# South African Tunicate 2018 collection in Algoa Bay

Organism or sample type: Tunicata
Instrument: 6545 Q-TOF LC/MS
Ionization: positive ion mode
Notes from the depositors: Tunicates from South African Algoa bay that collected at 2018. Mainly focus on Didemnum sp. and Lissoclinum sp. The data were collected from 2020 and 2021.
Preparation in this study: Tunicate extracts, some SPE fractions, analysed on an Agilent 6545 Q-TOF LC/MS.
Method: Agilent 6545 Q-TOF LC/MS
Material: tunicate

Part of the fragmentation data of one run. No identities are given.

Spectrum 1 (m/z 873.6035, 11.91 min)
mz: [95.0854, 221.0761, 239.1235, 283.0729, 313.2759, 314.2751, 400.9755, 418.1561, 427.3187, 430.2866, 505.3033, 527.2830, 535.3289, 537.3455, 547.2269, 551.4288, 560.4734, 561.3393, 562.3426, 564.3468, 693.4834, 704.5467, 737.4002, 745.4484, 771.5014, 829.4566, 839.5783, 844.6078, 858.6022, 873.6143]
height: [132, 204, 61, 167, 235, 338, 63, 195, 130, 218, 158, 38, 32, 136, 578, 127, 81, 589, 189, 189, 115, 63, 89, 11, 160, 138, 182, 186, 252, 999]

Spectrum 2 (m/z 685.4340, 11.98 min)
mz: [149.1302, 175.0971, 211.0978, 671.5143, 685.4338]
height: [68, 42, 16, 5, 999]

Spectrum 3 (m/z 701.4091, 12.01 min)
mz: [89.0598, 89.0887, 226.9569, 283.2610, 305.2109, 340.1760, 431.0797, 475.3390, 477.3696, 701.4059]
height: [131, 6, 133, 142, 187, 150, 52, 85, 64, 999]

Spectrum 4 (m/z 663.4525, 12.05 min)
mz: [57.0698, 89.0572, 173.0909, 251.1275, 251.2622, 252.0468, 327.0780, 364.3598, 383.1417, 384.1434, 385.0106, 438.0827, 439.2041, 440.2065, 495.2656, 496.2675, 496.4188, 496.5524, 496.7074, 497.2678, 498.1908, 551.3282, 552.3264, 553.3303, 608.3184, 663.4534]
height: [318, 64, 16, 15, 18, 39, 269, 50, 238, 109, 15, 20, 469, 339, 999, 355, 14, 24, 18, 83, 18, 151, 113, 35, 66, 93]

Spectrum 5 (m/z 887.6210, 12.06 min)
mz: [226.2521, 495.4149, 498.2379, 539.3206, 549.3331, 559.3791, 576.3576, 673.5334, 675.4103, 698.3989, 718.5604, 753.3757, 761.5571, 823.6412, 887.6210]
height: [32, 11, 84, 123, 96, 139, 78, 94, 75, 125, 51, 119, 85, 76, 999]

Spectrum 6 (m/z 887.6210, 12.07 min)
mz: [81.0687, 97.0643, 117.0694, 173.0429, 283.2615, 313.2706, 314.2735, 340.2893, 340.7315, 360.2531, 462.3164, 514.3471, 514.6246, 520.3205, 523.3409, 527.3118, 549.3597, 549.4061, 550.3439, 551.3441, 565.3544, 575.3629, 576.3445, 576.9059, 577.3564, 578.3695, 604.3746, 644.3398, 665.3251, 736.3962]
height: [830, 235, 823, 742, 678, 922, 193, 491, 50, 353, 555, 624, 41, 128, 593, 280, 745, 19, 855, 999, 110, 85, 500, 32, 259, 92, 96, 246, 302, 83]

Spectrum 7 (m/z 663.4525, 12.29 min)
mz: [84.0453, 203.1759, 282.2317, 311.2985, 321.2798, 440.3242, 440.3721, 495.2605, 551.3282, 551.3531, 552.3336, 564.4540, 607.3899, 608.3925, 609.3953, 663.4594]
height: [708, 283, 78, 28, 397, 275, 22, 361, 569, 291, 409, 67, 259, 454, 335, 999]

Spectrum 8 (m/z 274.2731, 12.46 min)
mz: [89.0822, 100.0748, 107.0865, 274.2697]
height: [120, 192, 88, 999]

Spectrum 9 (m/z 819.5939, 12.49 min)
mz: [83.0125, 199.1294, 221.1363, 367.2902, 395.0540, 395.3083, 551.4932, 560.3556, 567.3480, 581.3832, 618.4777, 706.1234, 707.4446, 715.5496, 739.7310, 776.6210, 780.6551, 780.7137, 791.5707, 819.5930]
height: [473, 573, 756, 54, 330, 32, 118, 114, 280, 190, 354, 242, 222, 214, 227, 89, 404, 98, 246, 999]

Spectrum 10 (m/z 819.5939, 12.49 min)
mz: [85.1002, 142.1656, 164.0772, 313.2762, 394.2508, 494.4887, 494.5183, 502.2391, 561.4070, 595.3729, 607.2714, 762.6252, 803.4839, 819.5953]
height: [348, 117, 320, 214, 448, 309, 41, 886, 257, 294, 157, 63, 290, 999]

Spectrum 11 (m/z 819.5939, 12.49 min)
mz: [57.0685, 87.0441, 109.1023, 181.1189, 451.5255, 481.3242, 507.3272, 517.3403, 533.1964, 559.3726, 570.3333, 664.4093, 701.4034, 703.4939, 789.6233]
height: [233, 259, 896, 721, 53, 236, 435, 227, 534, 999, 492, 857, 600, 410, 175]

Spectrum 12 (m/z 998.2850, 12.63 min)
mz: [73.0455, 223.0616, 281.0506, 282.0465, 283.0458, 297.0800, 299.0788, 341.0255, 342.0129, 355.0677, 356.0680, 357.0627, 369.1188, 371.1008, 372.1035, 373.0941, 374.1016, 374.2371, 429.0890, 430.0929, 431.0869, 445.1174, 446.1219, 447.1185, 503.1086, 504.1077, 519.1281, 520.1340, 529.3445, 556.4584, 626.1674, 657.4782, 693.4191, 727.1652, 963.2704, 998.2788]
height: [136, 169, 104, 141, 110, 98, 30, 32, 56, 221, 63, 82, 50, 999, 252, 94, 32, 28, 331, 52, 45, 469, 182, 162, 145, 78, 41, 56, 50, 37, 47, 48, 45, 38, 24, 67]

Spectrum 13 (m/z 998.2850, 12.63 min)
mz: [73.0454, 100.1130, 221.0834, 223.0609, 224.0585, 266.9965, 268.9934, 280.9973, 281.0152, 281.0509, 283.0440, 297.0818, 328.9608, 329.9806, 340.0374, 341.0175, 342.0163, 344.0162, 355.0694, 356.0695, 357.0632, 371.0968, 372.0993, 373.1029, 415.0331, 429.0904, 430.0814, 431.0877, 432.0878, 446.1215, 460.2539, 503.1097, 503.3322, 576.5549, 818.6305, 862.6218]
height: [133, 96, 30, 59, 71, 119, 29, 41, 36, 463, 133, 69, 30, 48, 116, 989, 182, 36, 999, 431, 136, 85, 106, 42, 109, 229, 148, 154, 51, 27, 66, 35, 35, 29, 94, 62]

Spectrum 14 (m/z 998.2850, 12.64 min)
mz: [73.0463, 74.0472, 75.0460, 133.0120, 147.0638, 157.0194, 207.0296, 209.0332, 221.0832, 223.0634, 223.9862, 248.9873, 266.9991, 267.9987, 268.0143, 268.9968, 269.9988, 281.0530, 282.0519, 283.0453, 324.9854, 341.0158, 342.0177, 343.0174, 355.0687, 356.0687, 357.0657, 401.9860, 435.1565, 617.3911, 660.4132, 713.4553, 864.6085, 902.6528, 939.2391, 968.7031]
height: [999, 143, 56, 112, 205, 48, 43, 75, 66, 244, 55, 85, 584, 71, 34, 60, 60, 458, 51, 125, 95, 555, 188, 87, 230, 60, 98, 44, 31, 43, 31, 58, 44, 37, 31, 33]

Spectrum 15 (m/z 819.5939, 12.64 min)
mz: [83.0833, 99.0424, 220.1230, 535.3409, 664.5003, 715.4413, 773.6147, 819.6054]
height: [467, 317, 298, 162, 64, 99, 275, 999]

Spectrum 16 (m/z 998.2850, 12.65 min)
mz: [149.0419, 221.0833, 223.0623, 224.0593, 267.9997, 281.0520, 281.0764, 282.0518, 283.0476, 295.1033, 355.0682, 356.0665, 357.0607, 371.0997, 372.1014, 373.0946, 374.0984, 415.0301, 429.0854, 430.0826, 431.0851, 445.1197, 446.1166, 447.1172, 448.1064, 463.8063, 503.1045, 504.1014, 505.1052, 519.1364, 563.0767, 578.1258, 595.1414, 901.6385, 949.2262, 998.2841]
height: [90, 107, 57, 101, 86, 113, 67, 58, 49, 64, 491, 147, 57, 999, 390, 77, 51, 98, 547, 120, 102, 190, 221, 55, 48, 50, 203, 122, 97, 169, 73, 57, 46, 58, 54, 47]

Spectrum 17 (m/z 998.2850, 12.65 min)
mz: [73.0461, 75.0432, 137.0616, 147.0599, 222.0818, 223.0620, 224.0590, 267.0005, 281.0514, 282.0508, 283.0490, 297.0761, 309.2740, 341.0179, 342.0185, 343.0182, 355.0693, 356.0713, 357.0669, 359.0699, 371.1003, 372.1060, 373.1015, 416.0353, 429.0857, 430.0916, 431.0865, 445.1115, 447.1165, 483.2787, 600.3600, 601.3989, 689.4797, 696.4721, 705.4832, 786.5783]
height: [404, 85, 59, 62, 36, 134, 146, 152, 250, 105, 90, 98, 43, 230, 104, 143, 999, 209, 114, 34, 269, 65, 92, 56, 139, 125, 48, 196, 94, 112, 67, 47, 30, 70, 94, 100]

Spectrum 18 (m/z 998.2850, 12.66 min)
mz: [73.0464, 74.0466, 147.0641, 149.0625, 158.9807, 180.0731, 207.0293, 221.0850, 223.0631, 224.0673, 265.0158, 266.9980, 267.9993, 268.9986, 269.9967, 281.0503, 282.0519, 283.0477, 321.1680, 324.9895, 325.9806, 326.9602, 327.0350, 328.9670, 341.0160, 343.0154, 344.0098, 344.1722, 355.0698, 356.0719, 357.0609, 400.9823, 462.2506, 567.3565, 759.6227, 870.6381]
height: [999, 19, 152, 33, 34, 34, 59, 104, 39, 18, 21, 376, 55, 28, 33, 330, 65, 74, 27, 33, 33, 61, 27, 22, 329, 32, 56, 16, 204, 88, 70, 23, 23, 18, 48, 29]

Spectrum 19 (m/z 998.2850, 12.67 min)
mz: [221.0802, 281.0490, 297.0768, 298.0855, 355.0666, 356.0690, 358.0792, 371.0986, 371.7797, 372.1028, 372.4076, 373.0927, 374.0973, 375.0895, 429.0855, 430.0899, 431.0855, 445.1162, 446.1196, 447.1199, 448.1136, 463.1254, 503.1076, 504.1048, 505.1019, 520.1402, 521.1364, 577.1162, 579.1254, 963.2466, 964.2375, 965.2446, 966.2566, 980.6971, 990.1837, 998.2857]
height: [301, 141, 100, 152, 613, 164, 85, 999, 77, 428, 99, 216, 415, 148, 809, 534, 182, 771, 526, 149, 97, 77, 428, 87, 263, 84, 140, 70, 68, 84, 193, 185, 92, 114, 82, 183]

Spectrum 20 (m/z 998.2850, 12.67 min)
mz: [73.0467, 74.0452, 155.1031, 197.0800, 223.0616, 225.0597, 266.9966, 269.9965, 281.0511, 282.0504, 283.0455, 297.0814, 317.2077, 326.9681, 330.1312, 341.0171, 342.0161, 343.0164, 355.0677, 356.0687, 357.0668, 358.0719, 371.0988, 372.1035, 429.0870, 430.0819, 431.0864, 432.0890, 445.1132, 445.1296, 514.2701, 641.4237, 671.3721, 684.3350, 715.4154, 741.4542]
height: [195, 70, 100, 30, 138, 185, 107, 48, 385, 100, 29, 80, 102, 36, 94, 436, 132, 32, 999, 259, 382, 72, 268, 137, 145, 59, 96, 55, 74, 59, 73, 76, 75, 52, 34, 92]

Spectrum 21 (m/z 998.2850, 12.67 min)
mz: [73.0462, 133.0118, 147.0630, 149.0428, 151.1485, 207.0316, 208.0329, 222.0866, 223.0588, 224.0652, 266.9973, 267.9954, 281.0502, 282.0468, 282.0631, 283.0449, 326.9652, 328.9697, 341.0150, 341.0341, 342.0150, 343.0200, 355.0706, 356.0703, 357.0689, 358.1290, 429.0864, 463.2603, 474.3217, 625.4276, 656.4366, 673.1005, 683.3705, 688.4414, 879.5904, 947.6252]
height: [999, 37, 225, 84, 51, 177, 50, 51, 19, 67, 394, 138, 296, 73, 24, 107, 65, 38, 134, 86, 44, 104, 314, 146, 63, 21, 70, 25, 41, 27, 21, 39, 39, 66, 26, 20]

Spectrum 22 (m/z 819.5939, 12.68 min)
mz: [100.1091, 282.2492, 312.2608, 313.2820, 507.3159, 514.2148, 577.4811, 649.4572, 784.6024, 805.2748, 819.5930]
height: [89, 134, 87, 37, 64, 43, 42, 23, 28, 27, 999]

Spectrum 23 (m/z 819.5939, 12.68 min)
mz: [95.0097, 133.0841, 211.0924, 242.0937, 270.3280, 309.2769, 377.2680, 417.0335, 424.2077, 497.2114, 507.3215, 565.3438, 677.4033, 718.3648, 819.5976]
height: [231, 219, 295, 146, 45, 298, 114, 123, 433, 198, 184, 104, 58, 39, 999]

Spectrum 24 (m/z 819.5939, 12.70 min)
mz: [593.5163, 643.5023, 649.4036, 705.4401, 747.5066, 790.5219, 819.5961]
height: [158, 27, 33, 82, 25, 38, 999]

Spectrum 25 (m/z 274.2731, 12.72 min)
mz: [58.0643, 88.0738, 212.2045, 257.2688, 274.2708]
height: [536, 371, 47, 168, 999]

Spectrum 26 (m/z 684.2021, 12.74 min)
mz: [73.0463, 74.0470, 74.0947, 115.0390, 117.1509, 147.0658, 149.0586, 149.1344, 207.0316, 208.0293, 209.0275, 221.0839, 222.0871, 248.9834, 257.1519, 267.0039, 267.9940, 268.9936, 281.0505, 282.0472, 324.9828, 327.9597, 341.0154, 342.0175, 343.0179, 355.0669, 356.0678, 357.0669, 358.0630, 400.9837, 401.9849, 402.9806, 429.0837, 475.0024, 478.0044, 547.2415]
height: [747, 91, 103, 67, 46, 244, 123, 46, 290, 116, 64, 373, 43, 45, 45, 49, 72, 105, 141, 61, 30, 74, 999, 349, 209, 133, 65, 44, 77, 142, 35, 95, 57, 47, 31, 41]

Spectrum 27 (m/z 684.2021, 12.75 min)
mz: [73.0457, 89.0573, 100.1125, 207.0331, 221.0819, 223.0777, 266.9958, 281.0496, 282.0499, 283.0500, 295.1031, 296.1053, 310.2809, 341.0154, 342.0128, 343.0118, 344.0092, 355.0699, 356.0698, 357.0658, 369.1236, 371.0979, 401.9872, 417.0248, 423.3176, 429.0871, 430.0897, 431.0866, 432.0798, 446.3457, 474.9941, 489.0547, 551.5028, 565.0732, 652.1428, 684.2005]
height: [54, 54, 54, 116, 152, 61, 33, 117, 26, 54, 61, 38, 49, 280, 61, 62, 41, 455, 102, 92, 45, 42, 22, 37, 29, 999, 263, 288, 76, 35, 21, 56, 50, 32, 23, 212]

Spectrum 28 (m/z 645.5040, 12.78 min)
mz: [57.0697, 89.0582, 130.1571, 231.2528, 269.9340, 376.3506, 419.3649, 460.2751, 539.3129, 573.5056, 645.5067]
height: [294, 270, 207, 411, 24, 430, 49, 358, 403, 179, 999]

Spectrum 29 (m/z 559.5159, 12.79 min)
mz: [57.0684, 83.0834, 334.2045, 400.4085, 459.1566, 559.5117]
height: [181, 516, 39, 241, 194, 999]

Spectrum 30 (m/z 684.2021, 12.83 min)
mz: [71.0852, 73.0464, 74.0489, 75.0434, 81.0689, 87.0440, 147.0642, 148.0653, 149.0628, 205.0527, 207.0319, 208.0308, 209.0272, 221.0836, 222.0840, 223.0619, 223.0796, 266.9987, 267.9975, 268.9955, 281.0497, 282.0515, 324.9842, 326.9732, 341.0175, 342.0172, 343.0140, 344.0145, 355.0688, 356.0708, 357.0704, 358.0640, 400.9845, 429.0887, 430.0926, 431.0814]
height: [17, 999, 48, 29, 18, 18, 440, 64, 24, 22, 300, 84, 70, 221, 114, 20, 45, 232, 56, 32, 162, 68, 19, 22, 728, 242, 143, 29, 121, 39, 26, 21, 44, 38, 31, 24]

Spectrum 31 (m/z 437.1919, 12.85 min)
mz: [85.0984, 89.0592, 133.0876, 170.0775, 202.1107, 239.1467, 437.1893]
height: [435, 968, 91, 98, 377, 999, 728]

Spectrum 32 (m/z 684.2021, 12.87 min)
mz: [71.0837, 73.0467, 87.0414, 147.0661, 207.0327, 208.0289, 221.0824, 222.0794, 223.0804, 266.9957, 281.0494, 282.0528, 283.0554, 295.1081, 296.1060, 328.9644, 341.0175, 342.0149, 343.0124, 355.0687, 355.1718, 356.0691, 357.0698, 372.0974, 400.9810, 415.0343, 429.0868, 430.0493, 430.0882, 431.0848, 432.0945, 475.9890, 489.0503, 491.0517, 597.3693, 684.2031]
height: [53, 191, 71, 102, 49, 21, 302, 66, 75, 77, 139, 20, 20, 41, 21, 18, 368, 101, 81, 480, 19, 266, 262, 51, 38, 23, 999, 36, 285, 231, 20, 21, 27, 57, 21, 194]

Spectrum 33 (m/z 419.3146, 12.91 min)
mz: [57.0694, 59.0482, 71.0839, 85.1001, 93.0685, 135.1158, 149.0224]
height: [251, 27, 423, 36, 35, 202, 999]

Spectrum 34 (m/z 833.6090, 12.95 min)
mz: [119.0846, 133.0848, 135.1157, 153.0511, 217.1911, 247.2423, 252.2439, 283.2663, 313.2697, 375.1581, 460.2508, 495.3227, 521.3410, 523.2463, 553.3813, 561.3707, 604.5532, 633.3605, 748.5066, 787.4979, 833.6170]
height: [559, 76, 73, 143, 249, 290, 192, 378, 151, 475, 46, 329, 999, 124, 167, 402, 102, 103, 92, 187, 869]

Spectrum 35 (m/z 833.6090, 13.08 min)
mz: [334.2446, 444.1496, 503.9984, 509.3719, 520.3647, 520.9188, 631.0887, 631.4857, 677.5981, 731.5111, 737.3773, 833.6063]
height: [48, 75, 115, 153, 157, 27, 41, 159, 46, 156, 19, 999]

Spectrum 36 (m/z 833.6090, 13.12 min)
mz: [109.0988, 132.0649, 177.1113, 221.0798, 298.1662, 313.9836, 314.2792, 337.2312, 339.3400, 347.2931, 490.3684, 521.3443, 554.6477, 605.5221, 618.4722, 747.4176, 789.5744, 833.6127]
height: [41, 221, 352, 123, 60, 48, 64, 101, 38, 127, 88, 626, 60, 151, 63, 58, 54, 999]

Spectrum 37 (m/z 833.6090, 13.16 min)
mz: [313.2711, 579.3102, 652.7554, 661.4950, 750.3594, 770.5909, 787.4858, 788.5106, 791.5974, 817.5314, 817.7312, 828.3351, 833.6133]
height: [207, 222, 167, 551, 184, 306, 361, 137, 65, 162, 285, 52, 999]

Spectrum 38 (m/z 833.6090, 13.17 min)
mz: [293.1351, 311.1422, 313.2696, 340.2933, 379.3233, 465.3118, 478.3270, 479.2911, 495.3230, 521.3389, 522.3551, 536.3174, 551.4122, 563.3438, 577.3735, 613.3698, 665.4172, 712.4587, 795.6412, 799.4501, 831.3682, 833.5993]
height: [193, 328, 482, 465, 171, 482, 269, 395, 613, 74, 425, 174, 121, 105, 265, 325, 267, 229, 24, 475, 93, 999]

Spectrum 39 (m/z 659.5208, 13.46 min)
mz: [133.0850, 183.0643, 198.1892, 199.1294, 213.1677, 265.2502, 448.1940, 460.2810, 510.4653, 607.3667, 643.3253, 659.5208]
height: [31, 39, 21, 49, 47, 43, 14, 76, 20, 44, 16, 999]

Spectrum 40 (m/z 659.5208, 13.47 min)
mz: [71.0836, 82.0727, 109.1037, 111.1157, 133.1001, 134.0878, 139.1448, 281.0950, 344.3127, 347.2482, 354.3013, 409.7909, 495.2637, 495.7240, 615.4721, 659.5208]
height: [25, 259, 443, 439, 436, 199, 267, 223, 94, 222, 154, 26, 543, 55, 37, 999]
